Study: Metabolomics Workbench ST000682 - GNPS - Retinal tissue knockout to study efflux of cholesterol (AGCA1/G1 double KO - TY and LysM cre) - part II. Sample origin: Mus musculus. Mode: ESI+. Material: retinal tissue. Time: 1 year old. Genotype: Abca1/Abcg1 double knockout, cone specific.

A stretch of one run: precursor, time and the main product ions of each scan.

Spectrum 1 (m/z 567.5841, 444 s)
252.2692 , 4
253.2719 , 4
264.2687 , 35
265.2722 , 37
282.2793 , 6
283.2825 , 6
284.2931 , 1
519.5321 , 4
531.5331 , 13
547.8018 , 1
549.5421 , 100

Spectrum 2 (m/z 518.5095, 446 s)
59.0536 , 1
59.0645 , 2
89.0573 , 6
121.1090 , 2
125.0975 , 2
127.1183 , 2
133.0851 , 5
151.0965 , 100
159.0651 , 38
215.2486 , 2
252.2646 , 2
333.3054 , 5
381.2995 , 26
441.3438 , 7
483.3599 , 3

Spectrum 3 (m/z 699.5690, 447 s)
59.0627 , 19
219.2110 , 1
239.2366 , 2
311.2591 , 42
313.2739 , 71
339.2835 , 1
381.3025 , 2
518.5164 , 5
549.4854 , 100
567.4940 , 4
567.5240 , 2
579.5281 , 3
584.3728 , 1
584.4493 , 2
584.5249 , 39
584.5923 , 2
601.5266 , 3
699.5637 , 40

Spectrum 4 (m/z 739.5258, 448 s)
285.2351 , 1
311.2580 , 17
313.2739 , 23
367.1898 , 1
518.5150 , 3
549.4894 , 52
567.4986 , 3
579.5363 , 7
584.4290 , 2
584.5270 , 22
601.5178 , 9
624.5215 , 1
679.4641 , 1
680.4991 , 3
699.3809 , 2
699.4969 , 29
699.5703 , 55
739.5329 , 100

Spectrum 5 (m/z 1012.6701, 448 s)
184.0734 , 24
748.6217 , 100
829.6044 , 2
953.6019 , 2
1012.6790 , 30

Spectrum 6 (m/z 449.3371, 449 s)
59.0633 , 100
149.0215 , 1
279.0934 , 2
301.1411 , 71
366.2660 , 19
366.3632 , 2
449.3379 , 24

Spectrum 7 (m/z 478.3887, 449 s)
88.1132 , 100
279.0876 , 2
300.2008 , 1
301.1429 , 64
366.1433 , 1
366.2651 , 15
386.7352 , 1
449.3401 , 33
449.3825 , 3
449.4297 , 2
478.3899 , 21

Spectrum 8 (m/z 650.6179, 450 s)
59.0635 , 12
574.5573 , 1
639.4973 , 100
650.6207 , 59

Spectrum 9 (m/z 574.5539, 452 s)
149.0238 , 14
205.0851 , 7
250.2553 , 4
256.2608 , 4
262.2533 , 43
279.1580 , 14
280.2632 , 6
283.2620 , 3
312.3269 , 1
327.2007 , 1
337.2118 , 2
492.4004 , 1
512.3249 , 1
512.4156 , 3
512.5032 , 23
544.5420 , 2
556.5442 , 7
574.5541 , 100

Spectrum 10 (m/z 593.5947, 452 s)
149.0236 , 3
205.0858 , 2
250.2532 , 3
251.2552 , 2
262.2527 , 45
263.2556 , 26
279.1585 , 5
280.2624 , 7
281.2673 , 3
312.3256 , 1
512.5020 , 8
545.5521 , 2
556.5469 , 4
557.5461 , 9
574.4999 , 1
574.5545 , 52
575.5583 , 100

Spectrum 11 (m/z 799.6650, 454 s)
132.1382 , 3
184.0733 , 6
653.5497 , 7
658.5847 , 3
663.4556 , 1
721.5051 , 100
735.5311 , 3
794.5944 , 48
799.6619 , 13

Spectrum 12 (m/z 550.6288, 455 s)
149.0221 , 19
167.0349 , 3
209.0834 , 1
279.1598 , 3
298.3440 , 1
301.1375 , 1
391.2844 , 13
413.2657 , 30
533.5464 , 1
548.8752 , 1
550.6277 , 100
